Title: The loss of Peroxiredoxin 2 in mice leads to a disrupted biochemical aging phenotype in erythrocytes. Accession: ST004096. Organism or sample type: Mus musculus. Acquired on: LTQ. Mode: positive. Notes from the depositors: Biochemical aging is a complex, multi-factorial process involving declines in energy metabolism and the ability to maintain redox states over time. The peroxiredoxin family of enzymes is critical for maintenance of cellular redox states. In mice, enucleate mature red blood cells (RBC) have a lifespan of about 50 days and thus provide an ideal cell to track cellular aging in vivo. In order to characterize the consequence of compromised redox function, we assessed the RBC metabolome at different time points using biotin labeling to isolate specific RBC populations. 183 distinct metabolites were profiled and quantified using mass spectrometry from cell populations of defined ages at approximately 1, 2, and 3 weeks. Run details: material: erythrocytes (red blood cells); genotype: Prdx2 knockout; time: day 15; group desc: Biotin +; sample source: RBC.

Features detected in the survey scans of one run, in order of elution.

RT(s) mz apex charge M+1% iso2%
87 211.0 1.3e4 - - -
87 258.1 6.5e3 - - -
88 121.2 3.0e4 - - -
88 129.1 2.2e4 - - -
88 295.2 6.2e3 - - -
88 217.0 3.4e4 - - -
89 166.1 3.5e4 - - -
89 288.1 6.8e3 - - -
89 194.1 1.6e4 - - -
89 303.9 9.0e3 - - -
90 366.1 2.8e4 1 23 -
90 335.2 6.4e3 - - -
90 157.1 4.2e4 - - -
90 368.2 1.8e4 - - -
90 291.1 1.7e4 - - -
90 297.1 1.4e4 - - -
90 371.1 1.1e4 - - -
90 399.3 6.4e3 - - -
90 528.3 4.0e4 - - -
90 248.0 1.5e4 - - -
90 589.8 1.5e4 - - -
90 413.0 1.4e4 - - -
90 240.1 1.3e4 - - -
90 356.7 1.1e4 - - -
90 525.1 1.0e4 - - -
90 531.3 9.5e3 - - -
90 441.2 6.7e3 - - -
90 520.0 6.4e3 - - -
90 370.2 6.2e3 - - -
91 194.9 5.7e4 - - -
91 133.3 5.3e4 - - -
91 241.1 2.3e4 - - -
91 266.0 1.6e4 - - -
91 322.2 1.1e4 - - -
91 315.2 1.1e4 - - -
91 401.3 8.7e3 - - -
91 351.1 8.4e3 - - -
91 319.0 8.1e3 - - -
91 508.2 7.3e3 - - -
91 525.8 6.7e3 - - -
91 298.2 6.6e3 - - -
91 285.1 2.0e4 - - -
91 303.0 9.3e3 - - -
91 334.2 7.5e3 - - -
91 353.1 6.7e3 - - -
91 524.7 6.4e3 - - -
92 262.1 1.1e4 - - -
92 410.0 6.5e3 - - -
93 244.1 7.2e3 - - -
93 146.1 1.5e4 - - -
93 444.2 8.2e3 - - -
94 466.1 1.6e4 - - -
94 106.2 6.0e3 - - -
95 134.2 1.6e4 - - -
95 122.2 9.6e3 - - -
95 383.3 6.6e3 - - -
96 411.2 1.9e4 - - -
96 226.1 1.3e4 - - -
97 205.1 2.3e4 - - -
97 238.1 6.5e3 - - -
98 323.3 1.8e4 - - -
98 645.1 1.4e4 - - -
98 230.1 8.9e3 - - -
99 187.0 3.7e4 - - -
99 165.0 2.0e4 - - -
99 337.0 1.7e4 1 23 18
99 410.8 1.1e4 - - -
99 302.1 7.9e3 - - -
99 299.1 6.6e3 - - -
99 194.1 1.7e4 - - -
99 350.1 7.1e3 - - -
100 352.0 1.4e4 1 36 -
100 411.5 1.2e4 - - -
100 101.2 1.4e4 - - -
100 142.2 8.2e3 - - -
101 235.1 1.2e4 - - -
101 667.2 6.2e3 1 46 -
101 233.3 1.5e4 - - -
101 411.3 1.4e4 - - -
101 239.1 1.0e4 - - -
101 111.2 6.1e3 - - -
102 383.6 7.6e3 - - -
102 117.1 1.3e4 - - -
103 461.1 6.4e3 1 30 24
104 240.2 1.6e4 - - -
104 259.2 7.8e3 - - -
104 491.1 9.3e3 - - -
105 121.1 4.1e4 - - -
105 120.2 6.7e3 - - -
107 568.0 6.7e3 1 17 -
107 191.1 1.6e4 - - -
108 216.2 1.5e4 - - -
109 236.0 9.2e3 - - -
109 185.1 5.5e4 - - -
109 313.0 1.2e4 - - -
110 273.0 7.6e3 - - -
110 303.1 6.8e3 - - -
111 302.3 1.9e4 - - -
111 335.3 7.7e3 - - -
111 341.9 7.2e3 - - -
111 305.0 2.1e4 1 33 -
111 280.0 1.9e4 - - -
111 368.1 1.8e4 - - -
111 369.2 1.8e4 - - -
111 287.1 1.7e4 - - -
111 318.9 1.4e4 1 33 -
111 274.1 1.1e4 - - -
111 367.2 1.1e4 - - -
111 322.3 1.0e4 - - -
111 372.0 8.6e3 1 30 -
111 108.2 7.5e3 - - -
111 339.0 7.4e3 - - -
111 382.2 7.3e3 - - -
111 536.0 7.1e3 1 23 -
111 334.1 6.8e3 - - -
111 275.0 6.5e3 - - -
111 292.1 6.4e3 - - -
111 308.0 1.7e4 - - -
111 243.2 1.3e4 - - -
111 411.9 1.0e4 - - -
111 806.6 7.3e3 - - -
111 452.0 7.3e3 - - -
111 388.2 6.6e3 - - -
111 360.0 6.5e3 - - -
111 446.1 6.3e3 - - -
111 336.3 6.0e3 - - -
112 330.0 4.6e4 1 24 10
112 566.3 7.9e3 - - -
112 345.3 6.6e3 - - -
112 234.0 4.4e4 - - -
112 394.4 3.6e4 - - -
112 411.4 1.9e4 - - -
112 214.1 1.1e4 - - -
112 432.1 9.3e3 1 33 -
112 354.1 8.7e3 - - -
112 409.3 6.1e3 - - -
113 156.2 8.1e3 - - -
113 225.1 2.0e4 - - -
114 100.2 4.3e4 - - -
114 380.2 1.9e4 1 22 -
114 121.1 3.7e4 - - -
114 194.2 2.3e4 - - -
115 475.1 1.6e4 1 21 11
115 116.2 1.2e4 - - -
116 418.7 8.0e3 - - -
117 160.1 1.3e4 - - -
117 436.1 2.7e4 1 20 15
118 246.0 1.3e4 - - -
118 240.1 1.2e4 - - -
118 245.1 1.2e4 - - -
119 231.1 5.3e4 - - -
119 217.1 5.1e4 - - -
119 209.1 2.1e4 - - -
119 412.2 7.7e3 - - -
119 250.1 6.4e3 - - -
119 394.4 3.5e4 - - -
119 543.2 7.3e3 - - -
121 422.0 1.2e4 - - -
121 316.2 1.8e4 - - -
122 304.0 7.3e3 - - -
122 242.1 2.2e4 - - -
123 445.1 2.8e4 1 22 13
124 222.1 9.5e3 - - -
124 421.9 9.3e3 1 39 -
125 412.0 1.0e4 - - -
125 384.2 6.0e3 - - -
125 267.1 6.7e3 - - -
125 134.2 1.3e4 - - -
125 336.7 6.2e3 - - -
126 229.0 2.2e4 - - -
126 228.1 1.1e4 - - -
127 279.9 2.2e4 - - -
127 392.1 8.8e3 - - -
129 410.2 9.1e3 - - -
129 289.1 6.5e3 - - -
129 411.6 2.2e4 - - -
129 224.0 1.5e4 - - -
130 410.8 1.7e4 - - -
130 146.1 2.4e4 - - -
130 259.2 7.4e3 - - -
131 129.2 5.4e4 - - -
131 204.1 2.2e4 - - -
131 300.2 1.6e4 - - -
132 409.8 6.4e3 - - -
132 309.0 1.5e4 - - -
132 518.0 1.1e4 1 54 -
132 314.1 7.3e3 - - -
132 441.0 7.2e3 - - -
132 508.0 6.8e3 1 23 -
132 347.8 6.6e3 - - -
132 315.2 6.5e3 - - -
132 439.4 6.1e3 - - -
133 603.9 5.0e4 1 54 8
133 232.1 3.0e4 - - -
133 417.3 2.8e4 - - -
133 339.3 1.4e4 - - -
133 425.7 1.2e4 - - -
133 390.4 1.1e4 - - -
133 312.3 9.8e3 - - -
133 360.1 8.8e3 - - -
